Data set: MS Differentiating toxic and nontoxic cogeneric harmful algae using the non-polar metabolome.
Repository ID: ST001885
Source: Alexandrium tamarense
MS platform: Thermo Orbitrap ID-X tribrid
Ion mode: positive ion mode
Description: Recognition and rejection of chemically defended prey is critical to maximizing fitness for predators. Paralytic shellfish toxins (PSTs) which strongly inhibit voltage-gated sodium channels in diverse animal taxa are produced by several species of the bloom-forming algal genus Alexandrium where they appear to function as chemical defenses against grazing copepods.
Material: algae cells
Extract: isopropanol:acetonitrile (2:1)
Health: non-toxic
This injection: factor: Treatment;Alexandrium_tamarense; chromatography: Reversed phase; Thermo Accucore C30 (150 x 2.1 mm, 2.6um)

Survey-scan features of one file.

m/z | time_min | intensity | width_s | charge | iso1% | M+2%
1706.446 | 8.24 | 6.1e5 | 5 | 1 | 156 | 106
1214.932 | 8.24 | 5.7e5 | 7 | - | - | -
943.715 | 8.24 | 4.2e5 | 8 | 1 | 71 | -
875.780 | 8.25 | 3.7e6 | 4 | 1 | 19 | -
900.802 | 8.25 | 2.3e6 | 4 | 1 | 66 | -
952.824 | 8.25 | 6.4e5 | 2 | - | - | -
1167.935 | 8.25 | 5.8e5 | 7 | - | - | -
950.817 | 8.26 | 2.8e6 | 6 | - | - | -
1756.462 | 8.26 | 1.5e6 | 5 | 1 | 126 | 88
1680.431 | 8.26 | 1.0e6 | 6 | 1 | 159 | -
928.833 | 8.26 | 1.0e6 | 4 | 1 | 69 | -
910.786 | 8.26 | 7.1e5 | 6 | 1 | 54 | -
829.728 | 8.26 | 4.4e5 | 2 | - | - | -
1832.494 | 8.26 | 4.0e5 | 6 | 1 | 95 | -
951.820 | 8.27 | 2.9e6 | 6 | 1 | 74 | -
1827.538 | 8.27 | 2.8e6 | 3 | 1 | 108 | 74
1140.917 | 8.27 | 1.8e6 | 6 | 1 | 78 | -
888.802 | 8.27 | 1.0e6 | 4 | 1 | 51 | -
573.488 | 8.27 | 1.0e6 | 3 | - | - | -
887.782 | 8.27 | 9.0e5 | 4 | 1 | 54 | -
577.519 | 8.27 | 4.7e5 | 5 | - | - | -
902.817 | 8.28 | 1.9e6 | 4 | 1 | 67 | -
551.503 | 8.28 | 1.4e6 | 4 | 1 | 34 | -
978.848 | 8.28 | 1.3e6 | 4 | 1 | 70 | -
937.797 | 8.28 | 8.0e5 | 5 | - | - | -
868.687 | 8.28 | 6.6e5 | 6 | - | - | -
964.833 | 8.28 | 4.8e5 | 7 | 1 | 79 | -
173.448 | 8.29 | 1.4e6 | 5 | - | - | -
938.817 | 8.29 | 9.9e5 | 4 | 1 | 43 | -
1783.477 | 8.29 | 7.9e5 | 6 | - | - | -
1216.947 | 8.29 | 6.8e5 | 9 | 1 | 94 | -
1166.932 | 8.29 | 5.1e5 | 10 | - | - | -
870.755 | 8.30 | 2.4e6 | 4 | - | - | -
1730.447 | 8.30 | 2.2e6 | 4 | 1 | 93 | 81
1682.438 | 8.30 | 9.7e5 | 5 | - | - | -
856.776 | 8.30 | 8.2e5 | 4 | 1 | 77 | -
574.491 | 8.30 | 5.1e5 | 4 | - | - | -
361.222 | 8.30 | 4.8e5 | 5 | - | - | -
970.716 | 8.30 | 4.6e5 | 4 | - | - | -
1152.895 | 8.31 | 2.6e6 | 4 | 1 | 81 | 39
